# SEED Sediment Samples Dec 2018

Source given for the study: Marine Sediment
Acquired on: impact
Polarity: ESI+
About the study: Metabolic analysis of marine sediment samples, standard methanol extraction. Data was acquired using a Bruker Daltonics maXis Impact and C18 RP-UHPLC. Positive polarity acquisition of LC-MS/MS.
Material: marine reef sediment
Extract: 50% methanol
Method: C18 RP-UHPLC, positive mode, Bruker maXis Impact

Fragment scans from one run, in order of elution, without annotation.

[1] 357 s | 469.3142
171.062 (5), 173.078 (3), 215.090 (12), 216.093 (2), 217.104 (3), 259.115 (61), 260.118 (7), 261.131 (9), 469.314 (100)

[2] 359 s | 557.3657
215.087 (12), 217.101 (4), 259.116 (12), 260.119 (2), 261.134 (3), 303.143 (9), 305.148 (2), 347.171 (6), 348.167 (2), 349.191 (1), 409.290 (1), 555.350 (13), 557.366 (100)

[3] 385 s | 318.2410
105.071 (4), 318.241 (100)

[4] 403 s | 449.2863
139.077 (4), 419.179 (5), 449.286 (100)

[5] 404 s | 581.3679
128.953 (8), 581.365 (100)

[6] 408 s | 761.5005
140.068 (1), 463.256 (1), 759.486 (1), 761.503 (100)

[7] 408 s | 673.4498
559.350 (1), 670.431 (1), 671.429 (1), 673.450 (100)

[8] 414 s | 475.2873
89.060 (1), 123.115 (1), 196.093 (7), 227.200 (15), 228.203 (3), 320.258 (1), 333.186 (1), 473.335 (2), 475.287 (100)

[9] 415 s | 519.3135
227.199 (4), 320.260 (13), 453.274 (6), 454.276 (4), 517.326 (4), 517.370 (7), 519.314 (100)

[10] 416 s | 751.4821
751.482 (100)

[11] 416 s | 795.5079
795.508 (100)

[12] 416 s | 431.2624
158.962 (25), 227.202 (53), 429.320 (41), 431.258 (100)

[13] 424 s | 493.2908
120.966 (12), 128.952 (3), 134.981 (3), 153.091 (4), 158.963 (4), 171.098 (28), 172.104 (7), 210.110 (20), 211.113 (14), 212.112 (3), 220.936 (3), 251.065 (100), 252.067 (8), 265.086 (4), 288.917 (3), 363.190 (23), 381.161 (11), 382.169 (3), 491.384 (2), 493.290 (29)

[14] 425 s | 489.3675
120.967 (2), 210.110 (100), 211.113 (10), 251.065 (13), 265.080 (3), 302.247 (6), 353.269 (4), 363.192 (2), 487.331 (5), 489.368 (7)

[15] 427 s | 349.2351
220.945 (2), 349.236 (100)

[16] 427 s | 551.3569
331.177 (2), 349.234 (3), 551.355 (100)

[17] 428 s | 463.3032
142.125 (3), 153.091 (4), 170.119 (13), 337.159 (4), 461.363 (3), 463.304 (100)

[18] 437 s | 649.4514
64.981 (4), 533.123 (6), 647.360 (7), 647.492 (5), 649.451 (100)

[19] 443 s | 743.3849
90.976 (2), 200.952 (4), 216.921 (2), 336.927 (2), 740.491 (3), 741.480 (3), 743.389 (100)

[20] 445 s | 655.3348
200.953 (1), 653.418 (2), 655.336 (100)

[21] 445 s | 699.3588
158.963 (4), 226.952 (6), 699.359 (100)

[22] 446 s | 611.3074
64.977 (1), 170.117 (1), 200.952 (6), 238.927 (1), 279.229 (1), 608.391 (1), 611.307 (100)

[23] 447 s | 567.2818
90.976 (1), 158.964 (1), 226.952 (1), 567.281 (100)

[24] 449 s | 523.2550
523.255 (100)

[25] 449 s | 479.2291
80.949 (4), 479.229 (100)

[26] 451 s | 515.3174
80.947 (3), 238.142 (4), 257.268 (3), 515.319 (100)

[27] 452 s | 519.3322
200.951 (3), 516.313 (4), 519.330 (100)

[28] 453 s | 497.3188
90.977 (2), 103.075 (2), 153.128 (2), 158.963 (6), 198.149 (6), 497.320 (100)

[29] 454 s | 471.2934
200.953 (28), 471.292 (100)

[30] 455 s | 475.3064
475.306 (100)

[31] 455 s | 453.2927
451.302 (2), 453.292 (100)

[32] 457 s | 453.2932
451.292 (5), 453.294 (100)

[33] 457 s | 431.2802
89.060 (4), 90.977 (16), 158.964 (10), 431.279 (100)

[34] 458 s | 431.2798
154.124 (25), 158.964 (36), 226.953 (23), 311.295 (20), 429.269 (24), 431.282 (100)

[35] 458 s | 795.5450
795.544 (100)

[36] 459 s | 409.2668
409.270 (100)

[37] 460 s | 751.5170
751.518 (100)

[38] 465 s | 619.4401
289.943 (1), 331.958 (1), 351.958 (1), 393.970 (2), 413.978 (1), 415.972 (1), 455.987 (1), 475.996 (2), 477.988 (4), 540.007 (8), 541.010 (1), 558.015 (3), 619.440 (100)

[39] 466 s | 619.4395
290.929 (1), 331.954 (1), 351.959 (1), 393.969 (2), 413.979 (1), 415.970 (1), 455.989 (2), 457.986 (1), 475.996 (2), 477.991 (4), 540.005 (10), 541.009 (1), 558.017 (4), 619.440 (100)

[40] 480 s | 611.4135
158.962 (3), 200.952 (11), 216.923 (2), 279.230 (2), 296.255 (2), 331.172 (2), 611.411 (100)

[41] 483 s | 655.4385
174.952 (2), 200.953 (2), 304.266 (4), 655.438 (100)

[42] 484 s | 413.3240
80.946 (5), 413.324 (100)

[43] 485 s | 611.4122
121.100 (3), 128.955 (3), 158.964 (3), 200.952 (20), 277.209 (3), 279.231 (3), 280.264 (2), 295.227 (2), 336.930 (3), 577.870 (3), 609.415 (2), 611.413 (100)

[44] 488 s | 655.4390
140.068 (3), 158.967 (4), 200.952 (5), 216.922 (4), 655.438 (100)

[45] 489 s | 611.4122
109.102 (3), 135.114 (3), 158.961 (3), 179.141 (3), 200.952 (30), 261.225 (4), 277.218 (4), 278.218 (4), 279.234 (3), 298.271 (3), 336.928 (3), 608.389 (4), 609.370 (3), 611.411 (100)

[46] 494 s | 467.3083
80.947 (4), 467.307 (100)

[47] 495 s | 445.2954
443.338 (13), 445.292 (100)

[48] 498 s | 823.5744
200.950 (1), 216.928 (1), 226.952 (1), 301.212 (1), 309.279 (1), 820.544 (1), 823.575 (100)

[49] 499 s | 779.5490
301.211 (1), 779.548 (100)

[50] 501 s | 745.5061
200.953 (2), 216.923 (1), 226.951 (1), 336.926 (1), 745.507 (100)

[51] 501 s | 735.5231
200.955 (1), 735.522 (100)

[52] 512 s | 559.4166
90.979 (6), 158.962 (5), 200.953 (4), 226.951 (12), 557.397 (4), 559.419 (100)

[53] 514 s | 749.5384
140.066 (2), 157.134 (2), 158.963 (2), 200.956 (1), 216.921 (4), 226.950 (8), 342.868 (2), 410.873 (1), 435.374 (2), 749.539 (100)

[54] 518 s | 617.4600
125.990 (1), 247.934 (2), 290.932 (2), 331.953 (2), 351.958 (2), 373.967 (3), 393.969 (6), 411.993 (2), 413.974 (4), 415.970 (5), 455.986 (6), 475.991 (7), 476.996 (1), 477.990 (14), 478.999 (1), 494.010 (2), 540.005 (25), 541.009 (1), 558.018 (10), 614.480 (2), 615.500 (5), 617.460 (100)

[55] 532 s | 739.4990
90.977 (2), 158.963 (6), 174.952 (2), 200.954 (6), 216.922 (3), 226.951 (6), 264.926 (3), 336.929 (3), 708.965 (4), 709.463 (4), 739.497 (100)

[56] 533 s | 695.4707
90.976 (1), 158.962 (1), 200.952 (1), 216.921 (3), 218.919 (1), 226.951 (5), 232.918 (1), 352.892 (1), 362.921 (1), 664.439 (1), 664.932 (1), 693.454 (3), 695.472 (100)

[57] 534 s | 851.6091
158.964 (4), 174.954 (4), 200.949 (4), 226.951 (3), 242.936 (4), 310.928 (9), 378.911 (11), 446.915 (4), 582.878 (3), 851.605 (100)

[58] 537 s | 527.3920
128.954 (5), 158.963 (8), 184.890 (11), 200.951 (8), 226.952 (6), 252.876 (11), 525.288 (15), 525.353 (5), 527.392 (100)

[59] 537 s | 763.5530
90.975 (1), 158.965 (1), 200.951 (2), 216.923 (3), 226.951 (5), 294.939 (1), 352.898 (2), 368.880 (1), 420.895 (1), 761.502 (1), 763.553 (100)

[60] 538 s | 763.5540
90.975 (2), 158.965 (2), 174.953 (1), 200.950 (2), 216.923 (5), 218.915 (2), 226.950 (16), 352.904 (2), 362.920 (2), 420.896 (3), 422.881 (1), 488.877 (1), 763.553 (100)

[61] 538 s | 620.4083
125.992 (4), 287.949 (7), 289.942 (6), 291.942 (5), 331.951 (10), 351.959 (10), 353.956 (6), 391.973 (5), 393.970 (23), 413.974 (15), 415.972 (14), 455.985 (14), 457.984 (4), 475.996 (17), 477.988 (35), 540.005 (100), 541.009 (12), 558.017 (29), 559.020 (6), 617.496 (8), 618.492 (4), 620.413 (10)

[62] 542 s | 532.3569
90.976 (6), 190.925 (6), 200.952 (38), 256.261 (7), 532.355 (100)

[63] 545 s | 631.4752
90.976 (5), 158.960 (6), 184.887 (8), 200.952 (12), 220.129 (5), 226.949 (21), 242.289 (8), 294.866 (6), 362.927 (6), 413.259 (6), 631.477 (100)
